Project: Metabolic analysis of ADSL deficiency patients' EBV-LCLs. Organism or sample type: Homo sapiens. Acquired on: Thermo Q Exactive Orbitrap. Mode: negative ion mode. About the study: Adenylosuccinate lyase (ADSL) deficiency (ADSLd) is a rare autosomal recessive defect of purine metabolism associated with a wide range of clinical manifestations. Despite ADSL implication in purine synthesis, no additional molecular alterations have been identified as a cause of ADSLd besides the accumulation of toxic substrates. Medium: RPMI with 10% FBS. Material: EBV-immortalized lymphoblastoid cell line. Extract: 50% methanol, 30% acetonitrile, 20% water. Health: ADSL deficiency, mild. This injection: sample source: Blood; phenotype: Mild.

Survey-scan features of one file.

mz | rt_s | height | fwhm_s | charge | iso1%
129.092 | 7 | 6.4e5 | 6 | - | -
129.092 | 14 | 6.4e5 | 11 | - | -
143.108 | 25 | 1.3e6 | 11 | - | -
166.054 | 30 | 2.3e6 | 15 | - | -
100.986 | 31 | 1.9e6 | 5 | - | -
166.054 | 39 | 2.3e6 | 11 | - | -
115.077 | 39 | 2.1e6 | 39 | - | -
129.092 | 39 | 6.8e5 | 22 | - | -
87.045 | 45 | 1.5e6 | 98 | - | -
84.009 | 45 | 7.8e5 | 36 | - | -
101.061 | 49 | 2.7e6 | 79 | - | -
100.986 | 49 | 1.9e6 | 11 | - | -
166.054 | 58 | 2.5e6 | 15 | - | -
100.986 | 58 | 1.8e6 | 8 | - | -
166.054 | 63 | 2.5e6 | 8 | - | -
788.547 | 74 | 4.4e6 | 9 | 1 | 45
887.567 | 74 | 2.7e6 | 10 | 1 | 51
747.520 | 74 | 2.5e6 | 10 | 1 | 68
836.546 | 74 | 1.7e6 | 9 | 1 | 50
760.515 | 74 | 1.5e6 | 9 | 1 | 46
834.531 | 74 | 1.4e6 | 9 | 1 | 80
786.531 | 74 | 1.4e6 | 9 | 1 | 44
473.283 | 74 | 1.2e6 | 9 | 1 | 30
812.546 | 74 | 8.8e5 | 10 | 1 | 50
814.562 | 74 | 6.6e5 | 9 | 1 | 45
885.552 | 76 | 3.9e6 | 9 | 1 | 48
861.552 | 76 | 1.6e6 | 10 | 1 | 52
381.232 | 76 | 1.0e6 | 10 | 1 | 26
883.537 | 76 | 1.0e6 | 10 | 1 | 51
293.180 | 77 | 9.4e6 | 9 | 1 | 15
325.185 | 77 | 4.2e6 | 10 | 1 | 21
339.200 | 77 | 2.5e6 | 10 | 1 | 22
353.201 | 77 | 1.6e6 | 10 | 1 | 17
337.206 | 77 | 1.4e6 | 11 | 1 | 18
321.211 | 77 | 6.7e5 | 10 | 1 | 17
265.148 | 78 | 4.0e7 | 9 | 1 | 13
311.169 | 78 | 4.1e6 | 10 | 1 | 18
309.175 | 78 | 2.6e6 | 10 | 1 | 17
742.541 | 78 | 1.3e6 | 17 | 1 | 43
297.153 | 78 | 1.3e6 | 10 | 1 | 14
790.544 | 78 | 9.8e5 | 15 | 1 | 50
397.227 | 78 | 7.7e5 | 11 | 1 | 22
750.544 | 78 | 6.8e5 | 15 | 1 | 48
283.264 | 79 | 5.7e6 | 12 | 1 | 20
640.401 | 79 | 3.5e6 | 9 | 1 | 39
281.249 | 79 | 1.6e6 | 36 | 1 | 23
536.505 | 79 | 9.1e5 | 11 | 1 | 39
746.515 | 79 | 9.0e5 | 15 | - | -
716.525 | 79 | 8.3e5 | 24 | 1 | 45
744.556 | 79 | 8.2e5 | 24 | 1 | 48
668.433 | 79 | 8.1e5 | 10 | 1 | 41
255.233 | 81 | 8.4e6 | 12 | 1 | 17
846.589 | 81 | 2.5e6 | 22 | 1 | 51
818.557 | 81 | 1.5e6 | 19 | 1 | 49
722.515 | 81 | 8.5e5 | 15 | 1 | 42
698.559 | 81 | 8.4e5 | 14 | 1 | 44
820.573 | 82 | 5.9e6 | 21 | 1 | 49
792.541 | 82 | 3.3e6 | 20 | 1 | 48
277.145 | 82 | 2.3e6 | 9 | 1 | 19
303.145 | 82 | 2.3e6 | 9 | 1 | 15
794.556 | 82 | 1.8e6 | 21 | 1 | 43
848.603 | 82 | 1.3e6 | 21 | 1 | 41
227.202 | 82 | 1.0e6 | 12 | 1 | 16
390.241 | 82 | 1.0e6 | 11 | 1 | 22
374.245 | 83 | 1.1e8 | 16 | 1 | 23
199.170 | 83 | 1.5e6 | 9 | 1 | 12
766.527 | 83 | 1.4e6 | 14 | 1 | 47
420.251 | 83 | 8.9e5 | 14 | 1 | 24
436.246 | 84 | 9.5e6 | 15 | 1 | 21
749.499 | 84 | 4.4e6 | 14 | 1 | 51
417.251 | 84 | 6.5e5 | 14 | 1 | 32
763.563 | 86 | 1.0e6 | 15 | 1 | 40
395.244 | 87 | 1.0e6 | 12 | 1 | 23
333.092 | 89 | 1.6e7 | 6 | 1 | 16
192.049 | 89 | 7.3e6 | 7 | 1 | 10
289.102 | 89 | 1.5e6 | 6 | 1 | 17
143.108 | 92 | 1.7e6 | 97 | - | -
129.092 | 96 | 9.3e5 | 56 | 1 | 8
171.103 | 96 | 6.7e5 | 10 | - | -
237.125 | 97 | 7.0e6 | 9 | 1 | 12
202.109 | 98 | 3.0e6 | 4 | - | -
201.077 | 98 | 6.8e5 | 9 | - | -
190.054 | 99 | 6.2e6 | 5 | 1 | 8
115.077 | 99 | 2.1e6 | 44 | - | -
135.045 | 99 | 1.1e6 | 7 | - | -
192.067 | 99 | 8.3e5 | 5 | - | -
178.051 | 99 | 7.1e5 | 5 | - | -
169.098 | 102 | 2.5e6 | 20 | 1 | 9
100.986 | 103 | 2.2e6 | 54 | - | -
218.103 | 104 | 4.1e6 | 10 | 1 | 9
84.009 | 104 | 9.6e5 | 56 | - | -
96.970 | 104 | 7.3e5 | 25 | - | -
90.971 | 104 | 6.4e5 | 24 | - | -
166.054 | 107 | 2.8e6 | 46 | - | -
165.019 | 109 | 6.5e5 | 59 | - | -
75.009 | 112 | 2.1e6 | 4 | - | -
437.240 | 112 | 8.1e5 | 31 | 1 | 24
75.009 | 116 | 6.3e7 | 9 | - | -
129.092 | 119 | 7.9e5 | 15 | - | -
101.061 | 121 | 2.7e6 | 20 | - | -
91.022 | 121 | 1.9e6 | 45 | - | -
75.009 | 122 | 7.2e7 | 7 | - | -
100.986 | 122 | 1.7e6 | 6 | - | -
75.009 | 123 | 8.2e7 | 9 | - | -
93.035 | 127 | 4.3e6 | 10 | - | -
75.009 | 128 | 8.5e7 | 5 | - | -
84.009 | 128 | 8.4e5 | 105 | - | -
248.973 | 128 | 7.6e5 | 536 | - | -
91.022 | 132 | 2.2e6 | 9 | - | -
101.061 | 133 | 3.0e6 | 19 | - | -
93.035 | 138 | 4.5e6 | 70 | - | -
100.986 | 138 | 1.8e6 | 58 | - | -
135.045 | 138 | 8.5e5 | 12 | 1 | 11
190.054 | 139 | 1.8e6 | 7 | 1 | 7
75.009 | 141 | 9.0e7 | 10 | 1 | 3
87.045 | 141 | 1.5e6 | 15 | - | -
172.958 | 141 | 1.2e6 | 20 | - | -
103.999 | 142 | 6.4e5 | 16 | - | -
170.028 | 144 | 8.3e5 | 481 | 1 | 10
75.011 | 144 | 6.8e5 | 10 | - | -
143.108 | 148 | 1.4e6 | 24 | - | -
130.931 | 149 | 7.1e5 | 8 | - | -
129.092 | 151 | 8.6e5 | 46 | - | -
91.022 | 152 | 2.0e6 | 47 | 1 | 4
143.108 | 152 | 1.5e6 | 26 | - | -
115.077 | 153 | 2.4e6 | 73 | - | -
239.140 | 153 | 1.5e6 | 41 | 1 | 16
114.936 | 153 | 1.2e6 | 7 | - | -
154.087 | 153 | 1.0e6 | 7 | 1 | 9
130.931 | 153 | 9.1e5 | 5 | - | -
129.019 | 153 | 6.5e5 | 11 | - | -
237.125 | 154 | 1.7e7 | 7 | 1 | 12
135.045 | 154 | 5.4e6 | 4 | 1 | 8
101.061 | 154 | 3.5e6 | 57 | - | -
173.045 | 154 | 1.4e6 | 6 | - | -
202.109 | 154 | 1.4e6 | 5 | - | -
123.902 | 154 | 1.2e6 | 44 | - | -
480.310 | 154 | 8.5e5 | 5 | 1 | 30
157.051 | 154 | 7.6e5 | 6 | - | -
121.030 | 156 | 2.3e7 | 5 | 1 | 8
190.054 | 156 | 9.5e6 | 5 | 1 | 7
178.051 | 156 | 3.5e6 | 5 | 1 | 10
176.039 | 156 | 3.3e6 | 5 | - | -
87.045 | 156 | 2.3e6 | 20 | - | -
353.049 | 156 | 2.0e6 | 4 | 1 | 21
192.067 | 156 | 1.7e6 | 4 | 1 | 10
129.056 | 156 | 1.4e6 | 7 | - | -
85.030 | 156 | 1.3e6 | 6 | - | -
186.114 | 156 | 1.1e6 | 4 | - | -
138.020 | 156 | 1.0e6 | 50 | 1 | 9
117.056 | 156 | 6.8e5 | 5 | - | -
115.040 | 156 | 6.6e5 | 373 | - | -
159.056 | 156 | 6.4e5 | 4 | - | -
137.036 | 157 | 2.6e6 | 5 | - | -
191.083 | 157 | 1.4e6 | 5 | 1 | 10
482.255 | 157 | 9.8e5 | 8 | 2 | 46
192.034 | 157 | 8.6e5 | 6 | - | -
483.262 | 157 | 6.5e5 | 8 | 2 | 49
103.999 | 158 | 6.4e5 | 67 | - | -
168.067 | 163 | 9.4e5 | 8 | 1 | 9
87.009 | 164 | 3.1e6 | 20 | 1 | 3
133.051 | 164 | 7.1e5 | 21 | 1 | 6
166.054 | 168 | 3.0e6 | 63 | - | -
218.104 | 169 | 5.8e6 | 24 | 1 | 9
89.025 | 169 | 2.9e6 | 9 | - | -
178.051 | 171 | 9.7e5 | 22 | - | -
89.025 | 173 | 4.4e6 | 4 | - | -
130.051 | 174 | 1.4e6 | 27 | - | -
123.902 | 174 | 6.7e5 | 11 | - | -
89.024 | 177 | 5.5e6 | 6 | - | -
89.024 | 179 | 6.6e6 | 4 | - | -
166.054 | 179 | 3.1e6 | 9 | - | -
89.025 | 183 | 1.1e7 | 6 | - | -
166.018 | 183 | 1.2e6 | 9 | - | -
100.986 | 184 | 1.8e6 | 9 | - | -
166.054 | 188 | 3.0e6 | 5 | - | -
134.047 | 190 | 6.9e5 | 14 | - | -
115.077 | 191 | 2.1e6 | 9 | - | -
87.045 | 191 | 1.5e6 | 27 | - | -
89.024 | 192 | 5.8e7 | 6 | - | -
160.062 | 193 | 1.9e6 | 25 | 1 | 7
166.018 | 193 | 1.1e6 | 14 | - | -
181.051 | 195 | 1.4e6 | 24 | 1 | 11
172.958 | 196 | 2.1e6 | 55 | - | -
89.022 | 196 | 7.5e5 | 9 | - | -
100.986 | 197 | 1.9e6 | 78 | - | -
89.027 | 197 | 7.6e5 | 20 | - | -
87.045 | 198 | 1.5e6 | 14 | - | -
186.046 | 198 | 8.7e5 | 21 | 1 | 9
89.024 | 200 | 1.1e8 | 19 | 1 | 3
187.042 | 200 | 3.4e6 | 21 | - | -
101.061 | 201 | 2.8e6 | 10 | - | -
221.012 | 205 | 3.0e6 | 7 | 1 | 5
115.077 | 207 | 2.1e6 | 28 | - | -
91.022 | 208 | 1.9e6 | 17 | - | -
87.045 | 208 | 1.5e6 | 7 | - | -
93.035 | 210 | 3.9e6 | 15 | - | -
146.046 | 210 | 1.1e6 | 17 | - | -
146.966 | 211 | 1.0e6 | 5 | - | -
89.022 | 211 | 8.8e5 | 19 | - | -
89.024 | 213 | 9.2e7 | 10 | - | -
166.054 | 215 | 3.4e6 | 83 | - | -
146.966 | 216 | 1.5e6 | 14 | - | -
143.108 | 216 | 1.3e6 | 6 | - | -
87.045 | 218 | 1.5e6 | 13 | - | -
129.092 | 218 | 7.9e5 | 78 | - | -
91.022 | 221 | 1.8e6 | 6 | - | -
164.072 | 222 | 2.9e6 | 16 | 1 | 10
90.028 | 225 | 8.0e5 | 15 | - | -
115.077 | 226 | 2.1e6 | 9 | - | -
89.025 | 228 | 1.5e7 | 9 | - | -
101.061 | 228 | 2.7e6 | 10 | - | -
91.022 | 231 | 1.8e6 | 9 | - | -
150.017 | 232 | 1.5e6 | 34 | - | -
213.013 | 232 | 1.1e6 | 16 | 1 | 5
123.902 | 232 | 6.6e5 | 26 | - | -
128.035 | 235 | 1.0e8 | 31 | - | -
279.060 | 236 | 1.2e6 | 27 | 1 | 14
91.022 | 237 | 2.0e6 | 5 | - | -
123.902 | 237 | 7.4e5 | 11 | - | -
128.030 | 237 | 6.3e5 | 19 | - | -
129.039 | 238 | 5.8e6 | 30 | 1 | 2
217.083 | 238 | 2.2e6 | 31 | 1 | 10
302.001 | 238 | 1.8e6 | 31 | - | -
130.039 | 238 | 6.7e5 | 29 | 1 | 4
143.108 | 240 | 1.3e6 | 10 | - | -
101.061 | 242 | 2.8e6 | 14 | - | -
89.024 | 245 | 7.9e6 | 16 | - | -
91.022 | 245 | 1.9e6 | 11 | - | -
93.035 | 247 | 4.0e6 | 30 | - | -
101.061 | 247 | 2.8e6 | 68 | - | -
115.077 | 247 | 2.1e6 | 27 | - | -
87.045 | 247 | 1.5e6 | 7 | - | -
190.010 | 248 | 6.3e5 | 35 | - | -
93.035 | 251 | 4.2e6 | 14 | - | -
143.108 | 251 | 1.3e6 | 10 | - | -
128.039 | 255 | 8.7e5 | 16 | - | -
123.902 | 256 | 7.3e5 | 12 | - | -
89.025 | 257 | 7.6e6 | 19 | - | -
147.049 | 258 | 9.1e5 | 31 | - | -
143.108 | 260 | 1.4e6 | 49 | - | -
129.092 | 260 | 7.1e5 | 5 | - | -
115.077 | 261 | 2.1e6 | 21 | - | -
138.020 | 261 | 1.1e6 | 200 | - | -
94.981 | 262 | 7.4e6 | 78 | - | -
146.046 | 263 | 1.6e7 | 31 | - | -
116.035 | 263 | 7.8e5 | 33 | 1 | 5
123.902 | 263 | 7.6e5 | 88 | - | -
98.025 | 266 | 6.6e5 | 100 | - | -
87.045 | 270 | 1.5e6 | 39 | - | -
100.986 | 271 | 1.8e6 | 10 | - | -
166.054 | 278 | 3.3e6 | 27 | - | -
130.087 | 282 | 1.4e7 | 23 | 1 | 0
94.981 | 282 | 7.6e6 | 21 | - | -
100.986 | 282 | 1.8e6 | 28 | - | -
131.091 | 282 | 1.0e6 | 20 | 1 | 6
102.056 | 282 | 6.6e5 | 96 | - | -
84.009 | 284 | 7.6e5 | 96 | - | -
93.035 | 292 | 3.9e6 | 34 | - | -
148.044 | 294 | 1.3e6 | 19 | 1 | 5
89.025 | 299 | 4.7e6 | 25 | - | -
93.035 | 300 | 4.1e6 | 8 | - | -
87.045 | 305 | 1.6e6 | 46 | - | -
94.981 | 306 | 8.0e6 | 30 | - | -
129.092 | 311 | 6.7e5 | 10 | - | -
89.025 | 318 | 3.5e6 | 6 | - | -
166.054 | 319 | 3.4e6 | 22 | - | -
151.026 | 319 | 2.4e6 | 23 | 1 | 6
130.087 | 321 | 1.1e6 | 8 | - | -
172.958 | 323 | 2.9e6 | 105 | - | -
94.981 | 324 | 7.7e6 | 5 | - | -
166.054 | 326 | 3.4e6 | 8 | - | -
101.061 | 326 | 2.6e6 | 9 | - | -
143.108 | 326 | 1.2e6 | 20 | - | -
100.986 | 328 | 1.8e6 | 28 | - | -
194.906 | 328 | 6.3e5 | 117 | - | -
166.054 | 333 | 3.5e6 | 16 | - | -
129.092 | 337 | 6.9e5 | 11 | - | -
94.981 | 338 | 8.1e6 | 18 | - | -
89.025 | 338 | 3.6e6 | 16 | - | -
100.986 | 338 | 1.9e6 | 40 | - | -
84.009 | 338 | 7.6e5 | 28 | - | -
102.056 | 340 | 6.5e5 | 69 | - | -
93.035 | 344 | 3.9e6 | 59 | - | -
101.061 | 345 | 2.7e6 | 82 | - | -
80.917 | 345 | 6.5e5 | 19 | - | -
78.919 | 349 | 6.4e5 | 15 | - | -
166.054 | 351 | 3.3e6 | 11 | - | -
84.009 | 351 | 7.6e5 | 9 | - | -
166.054 | 358 | 3.3e6 | 24 | - | -
125.125 | 359 | 1.1e6 | 9 | - | -
116.072 | 362 | 2.9e6 | 18 | - | -
129.092 | 362 | 7.5e5 | 9 | - | -
143.108 | 363 | 1.3e6 | 32 | - | -
124.122 | 367 | 2.5e7 | 23 | 1 | 6
115.077 | 367 | 2.0e6 | 90 | - | -
123.902 | 367 | 1.3e6 | 21 | - | -
143.108 | 368 | 1.4e6 | 10 | - | -
87.045 | 369 | 1.6e6 | 65 | - | -
114.056 | 372 | 1.1e6 | 5 | - | -
100.986 | 374 | 1.6e6 | 6 | - | -
115.077 | 377 | 2.1e6 | 18 | - | -
84.009 | 378 | 7.2e5 | 23 | - | -
136.892 | 379 | 8.8e5 | 8 | - | -
143.108 | 383 | 1.2e6 | 9 | - | -
98.967 | 386 | 4.0e6 | 9 | - | -
96.970 | 387 | 1.2e7 | 5 | - | -
115.077 | 388 | 1.8e6 | 21 | - | -
134.895 | 389 | 3.8e6 | 39 | - | -
187.038 | 389 | 8.8e5 | 19 | - | -
98.967 | 391 | 5.6e6 | 5 | - | -
167.837 | 391 | 3.3e6 | 33 | - | -
136.892 | 391 | 1.2e6 | 15 | - | -
94.925 | 391 | 9.6e5 | 9 | - | -
115.059 | 392 | 9.6e5 | 9 | - | -
135.030 | 393 | 2.3e7 | 33 | 1 | 5
114.056 | 393 | 1.9e7 | 24 | 1 | 6
89.025 | 393 | 3.0e6 | 21 | - | -
96.970 | 397 | 2.0e7 | 11 | - | -
94.925 | 397 | 1.3e6 | 6 | - | -
91.022 | 399 | 1.6e6 | 8 | - | -
273.102 | 401 | 6.7e5 | 25 | 1 | 15
96.970 | 403 | 2.3e7 | 13 | 1 | 1
132.868 | 404 | 5.3e6 | 40 | - | -
92.928 | 404 | 2.1e6 | 25 | - | -
136.863 | 404 | 1.6e6 | 39 | - | -
94.925 | 404 | 1.4e6 | 13 | - | -
246.057 | 404 | 1.1e6 | 29 | 1 | 10
134.865 | 406 | 3.9e6 | 39 | - | -
89.025 | 406 | 3.2e6 | 13 | - | -
286.912 | 406 | 1.4e6 | 33 | - | -
209.934 | 406 | 7.0e5 | 26 | - | -
208.935 | 408 | 6.9e6 | 28 | 1 | 0
130.957 | 408 | 1.0e6 | 26 | - | -
288.909 | 409 | 6.8e5 | 30 | - | -
89.025 | 411 | 3.0e6 | 19 | - | -
136.892 | 411 | 1.1e6 | 11 | - | -
84.009 | 411 | 6.8e5 | 23 | - | -
168.836 | 412 | 2.1e6 | 35 | - | -
115.077 | 412 | 2.0e6 | 9 | - | -
170.833 | 413 | 3.3e6 | 35 | - | -
172.830 | 413 | 1.8e6 | 36 | - | -
169.834 | 415 | 5.8e6 | 14 | - | -
167.837 | 415 | 4.6e6 | 9 | - | -
171.832 | 415 | 2.7e6 | 39 | - | -
173.829 | 415 | 7.0e5 | 14 | - | -
101.061 | 416 | 2.6e6 | 16 | - | -
115.077 | 420 | 2.2e6 | 9 | - | -
143.108 | 421 | 1.3e6 | 38 | - | -
100.986 | 423 | 1.9e6 | 19 | - | -
287.052 | 425 | 3.1e6 | 21 | 1 | 11
215.033 | 426 | 4.8e6 | 26 | 1 | 7
166.054 | 426 | 3.2e6 | 23 | - | -
123.902 | 427 | 1.2e6 | 42 | - | -
124.122 | 427 | 1.0e6 | 11 | - | -
96.970 | 432 | 1.2e6 | 27 | - | -
258.982 | 433 | 8.8e5 | 28 | 1 | 8
89.025 | 435 | 2.9e6 | 15 | - | -
101.061 | 435 | 2.8e6 | 9 | - | -
100.986 | 435 | 1.8e6 | 9 | - | -
179.056 | 435 | 9.0e5 | 28 | 1 | 9
242.052 | 436 | 1.0e6 | 25 | 1 | 7
180.067 | 437 | 3.1e6 | 21 | 1 | 9
166.054 | 438 | 3.2e6 | 10 | - | -
87.045 | 438 | 1.5e6 | 30 | - | -
124.122 | 438 | 8.6e5 | 31 | - | -
101.061 | 441 | 2.7e6 | 33 | - | -
129.092 | 441 | 7.1e5 | 43 | - | -
143.108 | 442 | 1.3e6 | 21 | - | -
120.067 | 443 | 7.7e5 | 14 | - | -
94.981 | 446 | 7.9e6 | 9 | - | -
87.045 | 447 | 1.5e6 | 11 | - | -
120.067 | 447 | 7.1e5 | 15 | 1 | 5
166.054 | 450 | 3.2e6 | 11 | - | -
87.045 | 459 | 1.5e6 | 20 | - | -
167.021 | 459 | 1.4e6 | 19 | 1 | 6
94.981 | 461 | 9.1e6 | 8 | - | -
123.902 | 461 | 1.0e6 | 89 | - | -
100.986 | 465 | 1.9e6 | 30 | - | -
165.041 | 469 | 2.0e6 | 34 | 1 | 6
84.009 | 473 | 7.7e5 | 75 | - | -
93.035 | 474 | 4.2e6 | 353 | - | -
89.025 | 475 | 1.9e6 | 23 | - | -
143.108 | 475 | 1.3e6 | 56 | - | -
138.020 | 475 | 1.0e6 | 208 | - | -
91.022 | 476 | 2.1e6 | 149 | - | -
101.061 | 478 | 2.7e6 | 13 | - | -
115.077 | 478 | 2.1e6 | 103 | - | -
164.039 | 481 | 1.2e6 | 22 | - | -
114.056 | 483 | 1.7e6 | 18 | - | -
102.056 | 483 | 1.0e6 | 71 | - | -
181.072 | 489 | 4.6e6 | 32 | 1 | 7
100.986 | 489 | 1.9e6 | 20 | - | -
166.054 | 493 | 3.6e6 | 46 | - | -
245.043 | 495 | 2.2e6 | 19 | 1 | 7
129.092 | 495 | 6.9e5 | 6 | - | -
87.045 | 497 | 1.6e6 | 58 | - | -
94.981 | 498 | 8.0e6 | 8 | - | -
101.061 | 500 | 2.6e6 | 116 | - | -
170.028 | 500 | 7.4e5 | 24 | - | -
